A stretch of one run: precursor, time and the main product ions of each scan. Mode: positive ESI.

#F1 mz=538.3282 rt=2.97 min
mz,intensity
89.055,41
133.083,100
139.033,48
151.035,63
155.096,91
166.082,32
175.093,30
177.109,62
230.070,86
307.148,49
309.099,38
365.141,31
398.473,38
477.247,63

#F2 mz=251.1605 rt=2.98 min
mz,intensity
89.054,6
124.993,4
136.074,5
139.099,6
151.109,5
177.123,4
191.038,6
191.102,7
207.040,6
222.089,5
231.103,6
233.153,7
247.086,10
251.163,100

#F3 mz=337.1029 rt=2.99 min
mz,intensity
125.095,1
152.075,1
173.013,1
178.066,1
180.967,1
189.088,1
211.038,1
223.143,1
237.160,1
279.122,1
295.067,1
308.148,1
335.182,31
337.104,100

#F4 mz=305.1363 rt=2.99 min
mz,intensity
129.050,4
141.090,5
181.114,4
197.012,3
220.084,4
224.092,4
229.200,4
245.052,4
247.079,4
271.154,4
274.105,4
285.115,5
303.118,12
305.135,100

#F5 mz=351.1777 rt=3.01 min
mz,intensity
177.123,5
196.077,6
198.133,5
235.093,47
236.102,9
241.022,6
263.133,7
277.102,10
293.138,20
333.206,7
335.198,8
349.163,39
349.200,33
351.179,100

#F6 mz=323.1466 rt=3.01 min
mz,intensity
87.034,3
90.065,4
123.039,3
127.111,5
137.055,3
149.055,5
180.024,3
226.279,3
229.055,4
233.048,3
305.216,3
321.138,6
321.169,14
323.145,100

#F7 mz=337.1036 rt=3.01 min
mz,intensity
120.951,1
225.032,1
227.052,1
241.042,1
248.092,1
252.079,1
265.096,1
268.055,1
273.053,1
289.210,1
291.195,1
335.130,1
335.184,27
337.103,100

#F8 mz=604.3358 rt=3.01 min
mz,intensity
133.084,38
177.113,38
221.139,22
243.153,16
289.140,24
293.170,17
323.148,14
337.101,45
351.246,16
365.138,17
393.150,14
601.828,27
601.863,21
604.339,100

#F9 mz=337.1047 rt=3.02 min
mz,intensity
99.076,1
106.071,1
147.079,1
165.125,1
169.049,1
179.068,1
197.021,1
202.018,1
275.082,1
297.044,1
300.089,1
335.150,1
335.185,6
337.105,100

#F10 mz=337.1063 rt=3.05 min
mz,intensity
127.069,1
135.079,1
162.998,1
169.046,2
170.059,2
195.107,2
226.099,1
261.086,1
289.169,1
291.125,1
315.014,1
335.140,1
335.182,7
337.104,100

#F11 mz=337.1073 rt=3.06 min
mz,intensity
149.097,1
176.043,1
209.110,1
222.083,1
224.109,1
248.088,1
273.038,1
274.185,1
277.138,1
290.077,1
305.083,1
335.147,1
335.183,10
337.104,100

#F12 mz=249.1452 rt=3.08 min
mz,intensity
123.116,6
125.054,6
159.012,8
169.018,9
169.090,6
173.073,6
203.102,11
203.137,7
218.080,9
220.077,8
231.103,5
241.078,10
247.081,6
249.146,100

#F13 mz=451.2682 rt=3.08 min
mz,intensity
89.053,6
109.063,4
139.074,6
179.103,4
201.007,4
242.120,6
301.085,4
335.145,7
393.196,5
393.230,4
435.265,4
449.214,25
449.250,40
451.266,100

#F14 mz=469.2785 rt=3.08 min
mz,intensity
135.115,8
153.099,10
155.105,15
165.087,9
257.107,11
367.186,8
381.190,11
423.243,12
435.272,8
449.136,11
466.268,18
467.179,15
467.262,100
469.279,35

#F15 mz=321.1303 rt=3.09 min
mz,intensity
141.089,7
151.073,10
162.042,13
173.081,8
193.084,9
201.097,16
229.080,8
233.072,11
233.117,8
247.084,7
265.095,7
319.114,27
319.145,23
321.132,100

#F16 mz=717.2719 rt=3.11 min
mz,intensity
179.104,5
301.103,5
316.188,5
347.169,5
365.139,5
391.206,5
425.213,6
475.085,7
485.182,5
519.185,5
571.764,5
690.295,6
706.635,7
717.273,100

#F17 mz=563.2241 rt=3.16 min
mz,intensity
124.077,8
133.078,8
155.097,8
166.082,7
243.146,7
249.110,25
249.143,8
307.153,6
335.185,8
337.103,100
337.193,7
338.106,13
560.292,6
561.327,7

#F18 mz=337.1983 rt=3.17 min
mz,intensity
165.086,3
167.095,3
169.102,3
177.144,3
180.078,3
181.115,3
232.169,3
233.115,4
240.080,3
285.052,2
319.177,3
331.222,3
335.181,16
337.198,100

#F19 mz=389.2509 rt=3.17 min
mz,intensity
105.030,8
185.144,7
189.066,7
205.088,6
238.984,7
241.079,9
251.086,10
291.193,7
297.117,7
355.959,7
369.212,8
370.117,7
374.099,7
389.250,100

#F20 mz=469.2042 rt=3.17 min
mz,intensity
123.042,13
165.088,10
272.225,13
350.673,10
351.173,15
363.194,13
365.194,10
407.243,13
409.210,11
450.292,10
466.208,20
466.245,11
467.258,94
469.207,100

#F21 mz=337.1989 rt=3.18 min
mz,intensity
125.093,3
166.078,2
186.988,2
243.098,2
291.198,2
299.159,2
308.161,2
317.128,2
319.145,2
320.182,2
335.184,24
337.198,100

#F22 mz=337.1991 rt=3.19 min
mz,intensity
109.024,3
123.077,4
133.097,3
166.091,4
197.047,4
197.166,4
223.062,3
243.104,3
257.265,5
301.010,4
317.162,6
335.107,3
335.182,41
337.199,100

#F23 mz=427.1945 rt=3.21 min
mz,intensity
107.082,14
109.058,14
125.095,17
141.084,20
209.078,12
247.084,14
337.183,13
365.134,15
366.021,13
383.141,12
401.192,12
425.216,74
425.255,26
427.193,100

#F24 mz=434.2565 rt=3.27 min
mz,intensity
136.111,52
139.037,54
149.053,71
163.035,94
235.087,88
261.136,62
291.105,65
337.094,63
348.108,60
395.665,58
397.271,63
415.229,58
416.222,100
417.234,67

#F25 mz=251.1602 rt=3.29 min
mz,intensity
135.123,3
167.141,5
177.090,4
179.062,4
183.015,3
191.139,4
199.988,3
207.055,4
223.164,4
232.076,4
233.146,9
235.159,5
242.125,6
251.162,100

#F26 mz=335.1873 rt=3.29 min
mz,intensity
99.041,2
123.035,2
149.054,8
219.104,2
225.111,2
235.077,2
255.027,2
255.135,3
267.060,2
283.163,2
298.193,2
333.164,3
333.203,5
335.184,100

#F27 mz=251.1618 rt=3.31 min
mz,intensity
137.094,4
158.056,4
161.004,6
191.110,6
217.117,4
220.105,6
227.050,8
228.100,5
231.061,6
233.153,13
235.154,7
239.101,5
243.093,5
251.161,100

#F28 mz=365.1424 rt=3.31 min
mz,intensity
126.103,17
135.073,18
147.039,16
225.108,15
243.100,39
257.106,17
290.095,16
307.195,28
327.264,16
342.035,16
345.183,30
347.182,20
363.177,68
363.220,100

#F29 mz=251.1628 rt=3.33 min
mz,intensity
93.065,10
129.977,10
160.995,8
166.072,9
180.078,8
185.060,8
188.040,12
205.085,10
215.057,10
223.108,9
227.128,9
238.095,19
244.121,9
251.163,100

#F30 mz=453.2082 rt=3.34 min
mz,intensity
123.038,5
135.080,4
209.076,9
253.127,4
261.115,4
335.184,27
341.198,4
349.207,4
377.190,5
393.230,12
433.278,6
450.246,7
451.266,100
453.211,68

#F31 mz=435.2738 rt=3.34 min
mz,intensity
178.108,3
189.112,4
191.100,4
213.109,5
227.129,5
228.127,3
309.174,4
337.158,3
339.197,4
375.167,3
377.159,3
417.262,5
433.246,18
435.272,100

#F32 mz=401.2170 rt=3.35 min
mz,intensity
115.956,14
125.091,12
139.072,7
149.055,10
157.084,15
171.100,8
189.103,12
217.150,13
227.125,20
245.143,9
368.004,8
387.236,16
399.191,11
401.217,100

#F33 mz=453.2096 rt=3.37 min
mz,intensity
99.013,3
184.138,3
248.130,4
251.120,3
291.111,3
295.157,3
303.124,5
309.169,8
334.175,4
335.183,19
393.217,3
447.104,3
451.267,100
453.208,64

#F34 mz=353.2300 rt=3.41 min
mz,intensity
127.066,2
149.057,2
199.101,2
209.116,2
243.124,5
245.071,2
251.100,2
267.144,2
289.192,2
291.064,2
329.062,3
351.176,3
351.214,14
353.229,100

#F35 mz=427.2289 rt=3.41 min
mz,intensity
124.111,5
159.113,5
181.090,5
231.043,5
245.071,6
254.084,6
258.100,7
266.135,5
346.144,5
349.148,5
389.101,5
425.220,20
425.253,32
427.231,100

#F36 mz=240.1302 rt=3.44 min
mz,intensity
105.029,25
117.087,12
163.073,100
164.077,10

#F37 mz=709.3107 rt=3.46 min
mz,intensity
181.086,13
189.106,12
247.107,16
349.197,18
351.212,13
365.119,13
366.137,14
471.191,100
472.176,26
472.239,13
552.225,17
629.402,12
707.319,24
707.390,21

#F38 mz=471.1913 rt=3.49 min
mz,intensity
179.069,7
181.076,8
183.104,10
189.110,8
235.137,7
245.134,7
261.110,21
263.081,8
283.074,9
301.099,23
319.113,7
468.272,12
469.276,11
471.191,100

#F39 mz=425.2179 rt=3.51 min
mz,intensity
109.059,10
221.132,7
223.089,7
265.135,8
282.146,7
307.178,7
313.101,8
314.174,8
323.206,8
357.100,9
395.194,7
423.202,23
423.237,21
425.214,100

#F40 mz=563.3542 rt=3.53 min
mz,intensity
124.075,8
163.059,8
201.086,9
242.107,8
266.011,8
267.158,8
337.100,49
341.154,8
381.126,8
493.185,8
538.304,10
545.280,11
561.342,72
563.351,100

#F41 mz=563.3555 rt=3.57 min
mz,intensity
209.085,10
223.128,16
245.140,13
293.177,11
303.038,10
332.159,10
337.103,14
371.229,14
505.306,13
543.335,15
544.504,11
561.153,10
561.338,75
563.354,100

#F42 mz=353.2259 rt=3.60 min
mz,intensity
105.026,4
147.067,6
149.058,6
189.123,4
222.120,6
223.041,4
223.081,5
267.058,4
275.254,4
306.157,4
324.146,5
351.176,11
351.213,75
353.228,100

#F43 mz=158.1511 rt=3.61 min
mz,intensity
102.085,10
107.945,5
116.971,4
133.967,3
141.088,4
143.011,7
155.082,6
158.152,100

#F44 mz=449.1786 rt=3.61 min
mz,intensity
83.045,5
139.109,5
227.128,10
241.142,19
242.149,5
245.144,9
259.152,14
276.199,5
291.180,4
333.092,9
411.231,10
429.248,47
447.236,11
449.180,100

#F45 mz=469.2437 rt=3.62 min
mz,intensity
122.068,4
125.097,8
149.056,8
173.092,5
223.161,5
227.128,4
309.166,6
348.120,4
374.333,7
409.241,5
433.226,4
439.278,5
467.241,14
469.241,100

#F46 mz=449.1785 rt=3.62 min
mz,intensity
133.059,2
203.125,2
227.126,8
241.141,6
242.166,2
307.147,4
333.097,2
333.171,2
411.244,3
429.249,8
430.254,4
447.242,9
447.304,2
449.180,100

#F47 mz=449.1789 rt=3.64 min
mz,intensity
157.096,3
185.113,4
191.103,3
241.135,7
242.148,4
321.135,4
323.242,4
333.094,4
429.235,7
446.263,3
447.222,9
447.268,9
447.298,5
449.178,100

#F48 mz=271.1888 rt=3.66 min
mz,intensity
113.055,7
137.091,5
155.107,6
168.945,6
171.089,4
192.086,10
195.139,7
200.142,4
201.124,5
205.091,5
231.080,8
251.210,7
269.215,9
271.188,100

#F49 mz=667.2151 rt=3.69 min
mz,intensity
325.162,3
335.220,3
336.986,3
337.105,43
337.211,3
338.109,16
351.182,3
353.099,100
353.164,3
354.103,27
355.177,3
452.258,3
664.422,3
665.370,6

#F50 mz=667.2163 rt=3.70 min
mz,intensity
227.131,4
335.181,9
337.104,50
338.109,12
351.224,4
353.099,100
354.103,17
392.156,4
400.091,5
663.327,4
664.377,4
665.352,9
665.386,10
665.438,6

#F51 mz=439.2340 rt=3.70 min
mz,intensity
130.068,4
139.115,6
141.106,5
197.092,4
217.160,4
233.119,4
246.152,4
253.142,5
414.953,5
436.205,4
436.276,6
437.161,9
437.272,19
439.231,100

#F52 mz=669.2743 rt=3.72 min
mz,intensity
261.041,6
337.099,12
353.098,8
353.191,10
366.144,6
369.166,7
549.234,14
609.251,24
610.254,8
666.359,12
667.321,12
667.362,7
667.407,10
669.275,100

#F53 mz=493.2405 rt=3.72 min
mz,intensity
125.092,2
151.111,2
209.104,1
211.161,2
233.116,2
249.112,2
249.178,1
289.141,2
361.107,2
443.266,2
490.255,2
491.256,11
491.292,6
493.240,100

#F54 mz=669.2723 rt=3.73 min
mz,intensity
227.135,9
337.106,95
338.105,15
351.204,5
353.100,49
353.195,8
354.102,9
355.114,6
549.231,8
609.259,22
610.250,13
667.321,8
667.363,8
669.270,100

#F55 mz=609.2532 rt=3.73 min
mz,intensity
172.036,5
337.108,19
429.178,5
430.191,6
439.234,5
489.217,5
549.233,16
550.246,6
589.361,6
606.369,9
607.273,12
607.312,22
607.341,21
609.258,100

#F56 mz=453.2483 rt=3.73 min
mz,intensity
83.047,5
160.983,4
181.115,5
189.125,5
227.140,4
249.198,4
291.159,5
335.137,4
415.074,4
439.184,5
451.229,18
451.265,26
451.309,6
453.247,100

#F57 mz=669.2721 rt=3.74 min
mz,intensity
227.141,8
337.043,4
337.105,86
337.194,8
338.108,14
338.238,4
353.099,88
354.100,13
549.228,8
550.224,5
609.254,24
610.257,10
667.338,12
669.273,100

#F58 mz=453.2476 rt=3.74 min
mz,intensity
133.059,4
145.097,5
181.116,5
189.111,5
249.179,5
251.137,4
304.233,4
327.050,5
354.677,4
404.205,4
435.286,4
450.258,7
451.262,36
453.244,100

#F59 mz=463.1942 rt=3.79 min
mz,intensity
218.145,3
227.107,3
233.080,4
234.111,3
271.121,5
280.263,3
327.765,3
347.113,3
351.207,3
443.269,4
460.332,3
461.251,9
461.292,10
463.195,100

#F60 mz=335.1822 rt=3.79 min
mz,intensity
137.093,5
150.064,5
151.093,9
155.103,7
173.128,5
226.063,6
279.235,11
280.198,7
280.235,6
285.059,5
319.904,5
333.167,12
333.209,15
335.183,100

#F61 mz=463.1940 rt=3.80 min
mz,intensity
139.015,2
195.043,2
223.130,3
241.114,3
279.067,2
280.251,2
281.002,2
347.112,7
389.225,2
407.285,3
429.962,2
460.331,8
461.251,9
463.193,100

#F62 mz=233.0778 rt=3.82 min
mz,intensity
83.082,6
121.092,6
174.101,5
175.108,7
178.995,7
190.957,5
200.050,8
200.091,6
218.070,9
223.123,7
231.094,5
233.078,100

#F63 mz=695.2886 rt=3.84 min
mz,intensity
184.076,11
211.148,11
351.213,10
353.234,10
365.146,14
367.213,11
383.155,10
575.238,19
635.273,19
636.261,14
692.409,10
693.368,19
693.423,15
695.289,100

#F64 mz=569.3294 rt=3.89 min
mz,intensity
227.123,6
227.139,5
245.141,6
311.157,6
335.086,4
381.215,4
409.209,6
479.232,4
566.298,8
566.373,17
567.276,11
567.328,18
567.358,18
569.331,100

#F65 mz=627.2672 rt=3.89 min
mz,intensity
227.072,11
227.126,11
337.099,12
439.170,8
439.235,11
457.173,7
471.193,14
476.693,7
623.046,8
624.033,100
625.034,19
625.292,14
625.331,17
627.267,73

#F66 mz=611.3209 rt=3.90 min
mz,intensity
227.126,25
287.169,20
299.122,25
331.189,26
337.105,20
338.175,21
423.195,21
437.215,20
441.302,25
451.229,35
608.331,20
608.378,49
609.263,25
609.358,100

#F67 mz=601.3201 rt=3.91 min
mz,intensity
227.127,30
243.124,10
301.159,10
365.135,11
366.143,13
397.221,27
413.217,57
414.223,10
415.232,24
583.312,100
584.314,19
585.323,17
599.270,10
599.341,18

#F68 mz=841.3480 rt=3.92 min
mz,intensity
145.099,3
181.099,3
381.220,3
399.064,3
463.165,3
471.715,3
721.314,4
781.318,18
782.335,3
798.117,3
837.460,7
837.511,4
839.462,7
841.344,100

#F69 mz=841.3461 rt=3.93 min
mz,intensity
401.226,2
421.223,3
507.268,2
525.316,2
661.294,3
663.311,2
686.121,2
721.300,6
781.321,10
782.331,8
838.421,2
839.441,2
839.487,3
841.347,100

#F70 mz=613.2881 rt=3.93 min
mz,intensity
155.111,20
227.130,14
245.069,9
337.106,9
375.205,13
398.157,9
425.181,52
443.213,10
593.343,11
595.435,10
610.308,17
610.382,11
611.336,55
613.294,100

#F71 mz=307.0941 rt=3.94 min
mz,intensity
107.082,7
159.065,5
169.089,5
171.099,5
175.064,5
217.093,5
227.052,5
231.099,5
237.131,6
245.069,22
263.073,8
289.043,5
305.162,14
307.095,100

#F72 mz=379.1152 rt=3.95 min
mz,intensity
123.080,3
123.106,3
143.097,3
223.099,3
237.073,3
242.040,3
281.158,3
290.852,3
295.175,4
328.157,4
334.174,3
377.196,3
377.233,7
379.116,100

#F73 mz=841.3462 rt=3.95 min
mz,intensity
221.131,4
339.199,4
470.066,3
601.256,2
661.287,2
721.309,4
722.303,4
781.327,15
782.333,4
783.331,2
837.418,4
839.348,3
839.464,3
841.344,100

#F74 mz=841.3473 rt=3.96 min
mz,intensity
262.165,2
397.222,2
497.242,2
519.263,2
541.247,2
654.740,2
721.304,4
722.312,4
781.331,15
782.330,8
837.404,2
837.496,2
839.478,2
841.345,100

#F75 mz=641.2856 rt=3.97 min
mz,intensity
227.126,12
228.133,6
245.070,9
263.081,5
407.248,3
453.181,26
454.180,11
455.220,3
471.190,5
472.188,6
625.319,5
639.336,12
639.393,4
641.285,100

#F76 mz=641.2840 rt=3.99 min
mz,intensity
227.129,16
245.067,8
263.080,6
301.094,5
337.103,6
453.176,21
453.215,6
454.180,7
471.213,7
623.278,5
638.383,6
639.306,10
639.334,11
641.285,100

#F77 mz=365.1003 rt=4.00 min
mz,intensity
100.078,4
153.097,7
180.994,9
195.101,4
198.986,4
237.048,12
243.100,6
294.014,4
314.184,4
319.161,5
350.651,5
363.216,15
363.255,7
365.101,100

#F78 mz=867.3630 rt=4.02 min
mz,intensity
156.090,8
386.242,8
437.194,26
438.196,17
446.293,8
450.259,7
453.169,24
491.302,10
627.263,7
698.246,7
807.342,23
808.328,7
864.526,8
867.363,100

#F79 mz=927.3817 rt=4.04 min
mz,intensity
305.180,2
365.205,3
396.226,2
437.198,2
507.237,2
511.326,2
567.254,2
807.339,5
867.363,11
868.375,7
869.392,2
925.364,2
925.494,2
927.380,100

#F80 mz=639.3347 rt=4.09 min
mz,intensity
143.069,7
227.126,8
295.235,7
335.218,16
336.223,10
337.107,17
397.226,8
437.210,10
451.237,12
475.340,7
636.349,8
637.322,22
637.375,18
639.334,100

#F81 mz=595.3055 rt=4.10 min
mz,intensity
125.093,7
293.185,9
322.932,15
335.185,8
365.141,7
369.196,10
370.186,7
460.220,7
574.357,7
592.310,9
593.292,16
593.334,51
593.369,26
595.314,100

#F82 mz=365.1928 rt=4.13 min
mz,intensity
149.123,33
190.074,35
211.089,38
237.106,48
243.109,37
249.107,59
254.198,33
279.231,35
341.138,41
342.147,33
363.119,100
363.182,79
363.218,80
363.313,35

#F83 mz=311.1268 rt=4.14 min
mz,intensity
99.076,9
123.113,7
142.935,11
151.111,13
173.114,7
213.088,8
231.212,9
249.221,50
277.212,22
291.194,12
292.191,9
293.215,27
295.231,12
311.126,100

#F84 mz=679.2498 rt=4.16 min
mz,intensity
149.056,30
283.025,14
337.105,100
337.267,14
338.102,18
363.214,17
365.135,94
366.137,36
369.047,14
387.050,16
556.244,15
635.194,75
636.203,46
677.430,14

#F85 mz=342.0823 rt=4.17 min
mz,intensity
105.029,96
106.032,7
149.057,100
150.059,10
212.982,6
239.000,18
265.015,16
267.011,6
281.031,8
283.026,78
284.029,17
285.027,12
340.115,7
342.084,13

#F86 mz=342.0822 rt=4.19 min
mz,intensity
105.029,84
106.034,8
149.057,100
150.062,6
212.981,9
238.999,16
265.011,11
267.015,6
281.033,7
283.026,97
284.029,11
285.028,15
340.112,9
342.081,13

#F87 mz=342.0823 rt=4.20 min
mz,intensity
105.029,100
106.033,8
149.057,70
163.071,18
200.985,6
238.999,17
265.015,13
266.016,5
267.015,8
281.024,7
283.026,72
284.025,7
285.024,9
342.082,14

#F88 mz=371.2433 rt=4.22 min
mz,intensity
125.091,14
127.108,22
149.053,12
171.101,7
189.111,22
227.058,10
227.137,7
320.759,6
348.008,7
349.015,8
369.196,7
369.264,7
369.307,8
371.242,100

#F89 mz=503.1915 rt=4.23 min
mz,intensity
99.038,2
105.029,4
149.058,100
150.060,10
193.084,16
194.090,5
229.136,3
267.157,3
293.100,7
337.131,11
338.138,4
485.332,3
501.248,3
501.308,7

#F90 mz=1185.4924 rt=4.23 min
mz,intensity
159.113,2
213.129,2
537.302,2
610.230,2
685.873,2
826.367,2
885.410,3
886.389,2
1005.441,2
1065.453,7
1125.470,9
1126.482,3
1183.609,2
1185.490,100

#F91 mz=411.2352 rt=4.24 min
mz,intensity
127.074,8
191.094,7
227.122,6
245.107,12
271.078,7
281.028,7
351.179,7
366.233,7
369.162,13
370.988,7
388.206,8
390.040,6
409.241,10
411.237,100

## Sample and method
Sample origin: Homo sapiens
Mass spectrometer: maXis
This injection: clinical group: healthy; material: skin
Project: DrugMetabolism
MassIVE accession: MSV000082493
